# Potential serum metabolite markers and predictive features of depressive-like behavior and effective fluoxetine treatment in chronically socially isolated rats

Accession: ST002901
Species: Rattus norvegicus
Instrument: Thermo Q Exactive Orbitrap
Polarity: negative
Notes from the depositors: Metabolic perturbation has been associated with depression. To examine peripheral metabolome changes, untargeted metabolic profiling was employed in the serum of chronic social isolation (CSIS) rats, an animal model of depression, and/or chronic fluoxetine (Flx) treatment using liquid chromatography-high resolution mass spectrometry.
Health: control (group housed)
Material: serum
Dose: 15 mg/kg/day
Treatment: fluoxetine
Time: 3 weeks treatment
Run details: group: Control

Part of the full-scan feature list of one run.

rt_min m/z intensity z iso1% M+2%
11.02 697.3110 8.9e4 - - -
11.02 102.9499 1.8e4 - - -
11.08 132.8691 6.4e4 - - -
11.08 155.8753 5.3e4 - - -
11.08 134.8661 3.0e4 - - -
11.13 186.0891 3.4e5 - - -
11.13 243.9680 3.2e5 - - -
11.13 86.0001 2.4e5 - - -
11.13 221.0127 1.9e5 - - -
11.13 66.0097 8.8e4 - - -
11.13 96.0099 7.1e4 - - -
11.13 173.9633 5.4e4 - - -
11.13 150.9989 4.5e4 - - -
11.13 145.0629 4.1e4 - - -
11.13 145.0087 3.5e4 - - -
11.13 155.9530 2.9e4 - - -
11.13 183.0054 1.6e4 - - -
11.13 264.9348 1.5e4 - - -
11.13 89.0412 1.4e4 - - -
11.19 286.9779 4.6e5 - - -
11.19 207.9692 2.7e5 - - -
11.19 106.9821 2.4e5 - - -
11.19 100.9346 1.3e5 - - -
11.19 74.0246 5.7e4 - - -
11.19 201.9582 3.1e4 - - -
11.19 174.9569 2.8e4 - - -
11.19 390.8704 2.4e4 - - -
11.24 160.0625 4.5e5 - - -
11.24 61.9882 4.4e5 - - -
11.24 147.0310 3.6e5 - - -
11.24 117.0207 2.7e5 - - -
11.24 304.0707 1.4e5 - - -
11.24 171.9478 1.2e5 - - -
11.24 159.0784 1.1e5 - - -
11.24 242.9840 9.8e4 - - -
11.24 187.9426 9.6e4 - - -
11.24 99.9267 9.4e4 - - -
11.24 89.0472 8.9e4 - - -
11.24 232.9316 7.9e4 - - -
11.24 148.9921 7.2e4 - - -
11.24 98.9500 5.9e4 - - -
11.24 135.9720 4.5e4 - - -
11.24 229.9375 4.1e4 - - -
11.24 115.0050 3.5e4 - - -
11.24 224.0780 3.3e4 - - -
11.24 82.9545 3.1e4 - - -
11.24 233.1548 2.4e4 - - -
11.24 245.0527 2.2e4 - - -
11.24 181.0727 2.1e4 - - -
11.24 187.0983 2.0e4 - - -
11.24 112.0417 2.0e4 - - -
11.30 258.9788 3.6e5 1 11 -
11.30 105.0205 3.2e5 - - -
11.30 126.9371 2.9e5 - - -
11.30 116.9299 2.8e5 - - -
11.30 293.1759 1.4e5 - - -
11.30 230.9971 1.0e5 - - -
11.30 145.0517 9.6e4 - - -
11.30 83.0254 9.1e4 - - -
11.30 116.9085 7.9e4 - - -
11.30 131.0474 6.7e4 - - -
11.30 144.0313 6.5e4 - - -
11.30 140.9873 5.1e4 - - -
11.30 130.9312 4.7e4 - - -
11.30 126.0208 4.3e4 - - -
11.30 191.0568 4.2e4 - - -
11.30 159.0673 4.2e4 - - -
11.30 120.9024 3.7e4 - - -
11.30 142.0519 3.4e4 - - -
11.30 203.9372 2.9e4 - - -
11.30 110.0261 2.8e4 - - -
11.30 162.9834 2.8e4 - - -
11.30 143.0723 2.4e4 - - -
11.35 133.0518 7.7e4 - - -
11.35 114.0210 3.1e4 - - -
11.35 161.0230 2.5e4 - - -
11.35 162.0207 1.4e4 - - -
11.40 112.0530 3.4e5 - - -
11.46 112.9727 2.1e5 - - -
11.46 112.9957 1.7e5 - - -
11.46 112.9767 1.5e5 - - -
11.51 360.9741 4.5e5 - - -
11.51 84.9912 3.4e5 - - -
11.51 102.9580 3.1e5 - - -
11.51 712.8926 1.9e5 - - -
11.51 62.2412 1.7e5 - - -
11.51 768.8994 1.2e5 - - -
11.51 104.9550 1.1e5 - - -
11.51 108.0079 7.5e4 - - -
11.51 651.8709 6.0e4 - - -
11.57 629.8998 4.0e5 - - -
11.57 428.9613 3.9e5 - - -
11.57 316.9673 3.7e5 - - -
11.57 496.9492 3.7e5 - - -
11.57 88.0987 3.6e5 - - -
11.57 248.9741 3.4e5 - - -
11.57 806.8756 3.3e5 - - -
11.57 127.0025 3.2e5 - - -
11.57 833.8616 3.1e5 - - -
11.57 632.9243 3.0e5 - - -
11.57 262.9760 3.0e5 - - -
11.57 112.9804 2.9e5 - - -
11.57 564.9368 2.9e5 - - -
11.57 894.8410 2.8e5 - - -
11.57 112.9742 2.7e5 - - -
11.57 732.3818 2.7e5 - - -
11.57 867.8567 2.4e5 - - -
11.57 595.9055 2.4e5 - - -
11.57 746.8858 2.4e5 - - -
11.57 112.9788 2.1e5 - - -
11.57 766.3768 2.0e5 - - -
11.57 76.7670 1.9e5 - - -
11.57 248.9716 1.8e5 - - -
11.57 84.3216 1.8e5 - - -
11.57 180.9674 1.7e5 - - -
11.57 69.2124 1.6e5 - - -
11.57 780.8808 1.5e5 - - -
11.57 644.9047 1.5e5 - - -
11.57 180.9631 1.4e5 - - -
11.57 113.2338 1.3e5 - - -
11.57 194.9893 1.2e5 - - -
11.57 154.9973 1.2e5 - - -
11.57 130.2307 1.2e5 - - -
11.57 664.3951 1.1e5 - - -
11.57 848.8687 1.0e5 - - -
11.57 115.9219 9.9e4 - - -
11.57 578.8689 9.0e4 - - -
11.57 76.7657 7.3e4 - - -
11.57 316.7983 6.3e4 - - -
11.57 203.0179 6.3e4 - - -
11.57 89.0166 6.3e4 - - -
11.57 181.2213 4.9e4 - - -
11.62 91.9741 2.9e5 - - -
11.62 698.3888 2.3e5 - - -
11.62 113.0002 2.3e5 - - -
11.62 678.8990 1.6e5 - - -
11.62 112.9950 1.6e5 - - -
11.62 130.0885 9.0e4 - - -
11.62 394.8907 8.6e4 - - -
11.62 73.1012 6.3e4 - - -
11.62 713.3954 6.1e4 - - -
11.62 164.0728 6.1e4 - - -
11.62 73.0455 5.2e4 - - -
11.62 308.9157 4.7e4 - - -
11.62 90.0312 4.1e4 - - -
11.68 316.9632 2.0e5 - - -
11.68 112.9736 1.4e5 - - -
11.68 68.9953 1.2e5 - - -
11.68 80.5432 1.1e5 - - -
11.68 144.0676 6.0e4 - - -
11.73 752.3952 4.7e5 - - -
11.73 820.3815 2.4e5 - - -
11.73 102.0572 2.1e5 - - -
11.73 306.9190 1.2e5 - - -
11.73 112.9626 5.6e4 - - -
11.73 114.9933 5.1e4 - - -
11.78 112.9817 4.3e5 - - -
11.78 112.9554 2.4e5 - - -
11.78 239.0651 1.5e5 - - -
11.78 455.1017 5.1e4 - - -
11.84 700.9122 1.6e5 - - -
11.84 209.0671 1.2e5 - - -
11.84 374.9064 1.2e5 - - -
11.84 510.8812 1.1e5 - - -
11.84 238.9319 1.0e5 - - -
11.84 442.8937 8.0e4 - - -
11.89 112.0530 3.5e4 - - -
11.95 125.0192 2.1e5 - - -
11.95 393.0501 1.5e5 - - -
11.95 461.0381 1.1e5 - - -
11.95 198.0237 6.4e4 - - -
12.00 101.0730 2.9e5 - - -
12.00 125.0368 2.6e5 - - -
12.00 325.1250 2.4e5 - - -
12.00 167.0447 1.7e5 - - -
12.00 325.0630 1.4e5 - - -
12.00 109.0420 1.4e5 - - -
12.00 303.0188 1.4e5 - - -
12.00 176.0572 7.3e4 - - -
12.00 72.9932 5.8e4 - - -
12.00 178.0518 4.8e4 - - -
12.00 166.0446 3.9e4 - - -
12.00 148.0449 3.7e4 - - -
12.05 230.0395 2.5e5 - - -
12.05 387.1144 1.3e5 - - -
12.11 61.9882 1.5e5 - - -
12.11 163.0259 3.5e4 - - -
12.11 230.9971 2.5e4 - - -
12.16 216.0493 4.6e5 1 9 -
12.16 193.0359 4.0e5 1 6 -
12.16 272.0863 2.8e5 - - -
12.16 267.0209 1.6e5 - - -
12.16 307.9975 1.0e5 - - -
12.16 299.0969 9.5e4 - - -
12.16 243.0598 8.2e4 - - -
12.16 375.9848 4.2e4 - - -
12.16 335.0084 3.9e4 - - -
12.16 138.0318 3.8e4 - - -
12.16 111.0214 3.4e4 - - -
12.16 201.0888 2.6e4 - - -
